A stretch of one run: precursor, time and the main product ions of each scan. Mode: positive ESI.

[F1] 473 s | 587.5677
#m/z (Th),Relative
313.2738,38.50
314.2777,43.14
552.5057,100.00
570.5164,5.26

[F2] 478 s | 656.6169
#m/z (Th),Relative
264.2685,3.60
282.2795,9.31
300.2905,3.86
309.0453,2.56
591.3741,2.59
620.5911,10.38
638.6003,77.98
656.6134,100.00

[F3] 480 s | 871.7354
#m/z (Th),Relative
184.0737,16.43
813.6797,100.00
871.7311,16.09

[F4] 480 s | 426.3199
#m/z (Th),Relative
118.9208,3.19
136.9299,0.80
162.9458,15.48
184.0726,1.89
222.0219,4.17
262.2538,12.32
264.2708,1.85
295.2069,1.37
308.2142,1.59
396.7829,0.85
406.3339,2.89
417.3148,24.41
426.3197,100.00

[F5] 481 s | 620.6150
#m/z (Th),Relative
250.2531,4.60
262.2524,48.85
280.2621,6.33
287.2363,4.74
361.2730,4.99
584.5739,11.09
585.5200,5.71
602.5836,100.00
603.5321,14.66

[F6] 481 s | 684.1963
#m/z (Th),Relative
147.0654,1.58
207.0326,3.08
221.0846,4.53
264.2646,1.09
266.9988,2.76
281.0508,3.67
282.2795,0.96
295.1012,2.22
324.9831,1.36
341.0178,20.13
355.0685,11.05
400.9711,0.88
400.9879,1.60
429.0881,26.81
648.6251,2.47
648.6495,1.56
666.6319,14.14
684.1983,100.00

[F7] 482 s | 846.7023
#m/z (Th),Relative
184.0732,5.59
282.2779,4.80
648.6243,7.21
666.6343,50.39
684.6460,100.00
788.6111,42.14
846.6936,56.88

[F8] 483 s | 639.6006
#m/z (Th),Relative
313.2738,4.00
314.2769,3.78
337.2728,12.19
338.2763,13.28
339.2894,18.40
340.2925,21.04
341.3053,13.72
342.3082,15.52
365.3036,3.16
366.3076,4.66
604.5368,100.00
622.5469,6.63

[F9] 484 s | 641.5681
#m/z (Th),Relative
282.2744,3.16
337.2729,4.37
338.2753,8.78
339.2801,18.74
340.2879,13.13
341.3002,15.23
342.3047,17.65
343.3114,15.48
344.3141,6.19
604.5293,5.24
604.5519,3.53
605.5255,4.25
605.5994,3.08
606.5438,100.00
623.6127,34.96
624.5580,8.11

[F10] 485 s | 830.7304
#m/z (Th),Relative
282.2791,3.47
632.6304,6.08
650.6415,45.29
668.6520,100.00
812.6896,3.02

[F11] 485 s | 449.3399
#m/z (Th),Relative
59.0650,68.21
93.0704,4.32
162.9489,2.86
420.3213,25.24
428.3072,4.63
428.8112,9.27
449.3362,100.00

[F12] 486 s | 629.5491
#m/z (Th),Relative
215.1765,8.01
250.2563,9.69
251.2511,3.34
262.2520,100.00
263.2558,77.56
264.2674,9.05
265.2740,8.79
280.2640,13.57
281.2655,12.08
283.2842,4.30
295.2455,5.40
313.2498,11.90
331.2595,5.05
387.2894,20.45
599.5933,10.68
611.5341,9.38
611.5929,48.15

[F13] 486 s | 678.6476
#m/z (Th),Relative
59.0634,10.24
135.1174,1.91
149.1280,0.67
197.0815,3.82
198.0783,4.45
262.2431,1.19
263.2383,0.59
280.2670,1.23
319.2632,2.13
339.2873,2.02
342.3189,1.35
379.2865,10.41
379.3125,0.71
381.2986,17.18
407.3094,9.42
407.3300,3.82
573.4843,9.14
573.5125,0.88
580.5349,3.53
601.5029,2.18
601.5202,4.84
601.5479,0.90
602.5740,1.80
602.5980,1.80
620.5797,1.82
643.5082,2.32
661.4694,0.94
661.5016,4.74
661.5134,1.41
661.5527,3.97
661.6327,0.94
678.6501,100.00

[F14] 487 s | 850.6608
#m/z (Th),Relative
184.0731,6.19
423.3816,1.99
667.5997,1.16
709.6094,37.57
791.6061,2.14
792.5823,10.71
792.6356,3.48
850.6572,100.00

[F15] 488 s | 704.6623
#m/z (Th),Relative
59.0634,8.72
125.0023,3.36
184.0731,89.40
185.0780,13.10
628.5984,9.14
704.6642,100.00

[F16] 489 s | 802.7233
#m/z (Th),Relative
125.0000,5.40
184.0730,100.00
185.0755,34.46
198.0886,3.33
784.6738,15.05
800.1184,9.01

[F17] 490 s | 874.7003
#m/z (Th),Relative
184.0731,13.42
689.6432,4.85
816.6464,100.00

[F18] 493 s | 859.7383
#m/z (Th),Relative
184.0723,19.30
801.6801,100.00
859.7263,28.10

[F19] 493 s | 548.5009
#m/z (Th),Relative
107.0496,17.32
149.0579,37.84
163.1136,7.65
167.0677,20.74
205.1289,4.56
419.3498,100.00
475.4149,96.78
531.4692,9.88
531.4921,6.74
548.4987,63.23

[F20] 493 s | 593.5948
#m/z (Th),Relative
309.3233,16.96
310.3093,43.99
327.3369,14.10
338.3457,1.77
593.5926,100.00

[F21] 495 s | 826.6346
#m/z (Th),Relative
184.0727,33.92
197.0801,50.66
237.1110,5.78
263.1270,4.21
643.6082,7.30
654.6102,9.39
685.6120,39.63
767.6018,25.27
768.5834,6.48
777.5886,3.80
778.6039,21.11
779.6230,3.34
791.5926,16.39
809.6017,100.00
814.6752,3.13
815.6994,56.94
816.7054,16.80

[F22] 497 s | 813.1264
#m/z (Th),Relative
184.0732,81.45
264.2681,42.24
265.2715,4.74
282.2803,3.93
614.6208,14.01
615.6212,6.55
616.6356,3.47
632.6317,49.95
633.6343,25.46
650.6373,6.58
651.6445,3.46
794.6823,100.00
795.6855,71.83

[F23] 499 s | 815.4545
#m/z (Th),Relative
125.0000,8.23
184.0729,100.00
184.8569,4.70
184.9626,6.30
185.1677,4.44
797.6856,31.01
813.0937,16.34

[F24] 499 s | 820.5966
#m/z (Th),Relative
124.9935,4.50
184.0739,100.00
185.0770,31.02
186.0774,41.41
187.0791,15.19
761.6247,9.17
762.5886,13.31
762.6252,5.31
797.6913,16.78
803.7011,3.96
815.6982,50.78
818.0694,4.00
818.1179,4.00

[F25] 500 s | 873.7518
#m/z (Th),Relative
184.0731,16.48
815.6959,100.00
873.7477,14.15

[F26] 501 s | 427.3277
#m/z (Th),Relative
86.0986,1.64
93.0707,1.12
118.9230,2.77
136.9313,1.59
162.9473,16.69
184.0697,1.18
185.1208,1.71
222.0189,5.62
240.0319,1.01
264.2669,11.92
295.2037,2.12
308.2090,1.02
368.3845,1.16
376.3984,1.74
406.3281,4.59
409.3153,1.03
416.9920,1.38
418.3214,30.88
427.3254,100.00

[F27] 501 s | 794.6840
#m/z (Th),Relative
184.0726,6.30
185.0756,0.61
235.0970,0.50
252.2678,1.06
264.2677,13.23
282.2755,0.91
602.6194,1.08
614.6184,6.28
616.6353,2.10
632.6317,1.99
653.5411,2.28
736.5762,1.51
794.6796,100.00

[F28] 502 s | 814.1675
#m/z (Th),Relative
184.0730,100.00
185.0761,4.36
264.2661,6.41
265.2700,3.28
615.6193,3.60
633.6335,10.23
634.6279,3.09
795.6832,24.66
796.6819,12.35

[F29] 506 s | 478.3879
#m/z (Th),Relative
88.1134,100.00
162.9432,4.14
427.3369,8.52
427.8273,34.89
478.3929,87.94

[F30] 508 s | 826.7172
#m/z (Th),Relative
184.0727,27.66
646.6461,5.29
654.6130,17.81
778.6030,32.71
779.6012,3.81
808.6951,11.83
815.6940,100.00
816.6976,20.84

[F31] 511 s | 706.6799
#m/z (Th),Relative
59.0636,12.30
184.0732,2.30
262.2519,1.18
407.3127,1.50
409.3301,1.24
601.5163,1.39
630.6169,4.62
648.6276,0.97
704.4322,0.55
706.6790,100.00

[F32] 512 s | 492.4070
#m/z (Th),Relative
102.1289,100.00
251.0462,4.95
307.1065,10.35
363.1721,21.84
369.0209,3.00
383.0297,3.74
419.2325,14.67
475.2921,19.31
492.4035,64.36

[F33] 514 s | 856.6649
#m/z (Th),Relative
184.0731,9.66
292.3006,3.26
646.6411,1.70
658.6446,8.38
660.6652,0.99
673.5133,1.76
676.6564,8.95
715.6455,1.85
761.5020,1.20
791.5493,0.87
797.5087,1.50
797.5986,2.90
838.7052,24.49
856.6721,100.00

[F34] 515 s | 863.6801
#m/z (Th),Relative
184.0721,1.21
680.6268,11.46
804.6176,19.59
863.6925,100.00

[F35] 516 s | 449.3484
#m/z (Th),Relative
59.0638,100.00
419.3393,17.15

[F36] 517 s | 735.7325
#m/z (Th),Relative
88.1135,25.26
184.0736,100.00
185.0770,15.08
262.2520,4.10
264.2703,7.47
600.6019,4.19
618.6160,32.30
630.6147,18.10
636.6254,8.75
648.6278,8.82
733.2320,5.66
735.7343,69.61

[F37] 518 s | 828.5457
#m/z (Th),Relative
184.0737,10.79
645.4796,11.34
687.6245,100.00
769.4748,14.02
817.7073,3.41
828.5431,22.10

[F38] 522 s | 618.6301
#m/z (Th),Relative
250.2533,34.76
252.2689,12.43
264.2684,100.00
268.2620,3.97
282.2787,13.22
588.6021,8.14
600.6076,34.57

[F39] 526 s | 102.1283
#m/z (Th),Relative
58.0683,6.22
60.0482,57.13
60.0849,34.77
74.0984,3.68
102.1297,100.00

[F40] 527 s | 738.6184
#m/z (Th),Relative
88.1135,18.88
89.1177,2.92
100.1148,1.60
184.0708,1.48
206.1153,0.98
262.1877,1.73
264.2672,2.44
265.2753,1.05
274.1800,0.97
330.2346,1.14
361.2746,1.15
378.2790,2.30
398.3011,2.09
410.3066,0.82
478.3607,0.97
483.2389,0.89
546.4196,0.94
597.4869,3.46
602.4870,0.99
614.6183,1.00
615.6116,1.40
615.6465,1.00
621.6301,1.21
623.4933,6.37
632.6328,2.84
633.6417,13.67
639.6458,3.78
651.6467,4.72
670.5341,1.67
703.5631,0.86
703.5949,1.07
703.6818,0.86
720.6202,0.87
720.6760,4.67
721.4873,1.70
738.6154,100.00

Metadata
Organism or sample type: Mus musculus
This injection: material: kidney; enos background: +/+; health: diabetic; genotype: db/db
Dataset: Metabolomics Workbench ST000672 - GNPS - Diabetic Microvascular Plasma/Tissue Comparison (part II)
Accession: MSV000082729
